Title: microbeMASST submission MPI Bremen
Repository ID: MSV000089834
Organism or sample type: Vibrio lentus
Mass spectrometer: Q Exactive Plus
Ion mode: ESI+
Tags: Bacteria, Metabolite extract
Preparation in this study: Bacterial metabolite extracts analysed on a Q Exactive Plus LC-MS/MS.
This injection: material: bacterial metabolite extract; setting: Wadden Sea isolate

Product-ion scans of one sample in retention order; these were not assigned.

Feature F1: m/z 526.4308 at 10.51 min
453.342,"999"
435.332,"511"
74.097,"185"
336.226,"78"
209.163,"45"

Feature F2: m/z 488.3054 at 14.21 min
74.097,"999"
415.216,"445"
165.057,"113"
183.068,"102"
121.031,"94"
147.047,"63"
139.042,"54"
303.091,"51"
217.161,"48"
251.167,"44"
149.063,"43"

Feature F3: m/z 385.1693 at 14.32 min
121.031,"999"
75.027,"751"
73.011,"732"
93.001,"686"
71.086,"601"
139.042,"478"
57.070,"389"
117.037,"376"
77.006,"253"
233.155,"132"
251.168,"84"
91.021,"80"
211.045,"78"
117.000,"68"
209.029,"65"
135.010,"57"
151.042,"52"
67.912,"51"
119.016,"50"
161.026,"45"
326.154,"44"
89.006,"43"
144.832,"43"
263.168,"40"

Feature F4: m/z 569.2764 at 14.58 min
331.153,"999"
381.136,"622"
261.112,"477"
569.275,"336"
260.105,"322"
380.129,"269"
67.031,"209"
211.129,"79"
259.096,"64"
375.179,"55"

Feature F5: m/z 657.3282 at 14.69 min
419.206,"999"
349.165,"668"
299.181,"622"
469.189,"415"
348.157,"407"
331.154,"346"
657.332,"339"
381.137,"316"
347.147,"280"
468.180,"241"
261.112,"173"
260.104,"171"
375.178,"90"
255.156,"80"
67.905,"75"
211.129,"71"
183.099,"67"
291.139,"59"
278.300,"52"
304.128,"48"
459.056,"47"
143.014,"45"
182.002,"42"
93.875,"40"

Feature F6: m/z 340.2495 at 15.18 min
183.068,"999"
295.192,"484"
165.057,"63"
121.031,"57"

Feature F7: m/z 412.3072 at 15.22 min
74.097,"999"
227.094,"196"
339.217,"166"

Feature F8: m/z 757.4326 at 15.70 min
757.435,"999"
387.233,"668"
431.260,"568"
437.216,"465"
343.207,"405"
393.190,"359"
481.244,"332"
480.233,"164"
436.207,"146"
525.270,"133"
299.182,"119"
475.284,"84"
392.182,"77"
111.042,"69"
271.151,"69"
349.164,"66"
183.099,"54"
255.157,"43"
72.081,"42"
155.067,"41"
397.075,"35"
271.697,"34"
98.070,"34"
292.086,"33"
57.939,"29"
91.061,"29"

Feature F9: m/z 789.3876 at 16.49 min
463.232,"999"
393.190,"906"
343.207,"777"
513.216,"740"
392.183,"413"
512.206,"398"
391.175,"290"
583.254,"241"
419.188,"229"
469.169,"197"
511.199,"181"
633.239,"167"
632.233,"76"
388.739,"57"
70.065,"55"
704.210,"52"
257.042,"50"
230.809,"49"
512.138,"46"
630.886,"46"
336.216,"43"
91.066,"42"
126.030,"40"
76.015,"40"

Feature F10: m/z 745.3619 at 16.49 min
419.205,"999"
469.187,"864"
349.165,"686"
468.180,"485"
299.182,"473"
348.156,"471"
539.232,"247"
347.148,"195"
589.207,"143"
467.173,"135"
745.360,"128"
183.099,"62"
588.198,"62"
111.042,"42"

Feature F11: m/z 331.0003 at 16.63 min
98.984,"999"
176.989,"123"
174.991,"42"

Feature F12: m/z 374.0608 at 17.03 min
98.984,"999"
174.992,"367"
176.989,"276"
67.010,"217"
284.094,"59"
327.280,"59"
237.265,"57"
364.433,"57"
252.996,"56"
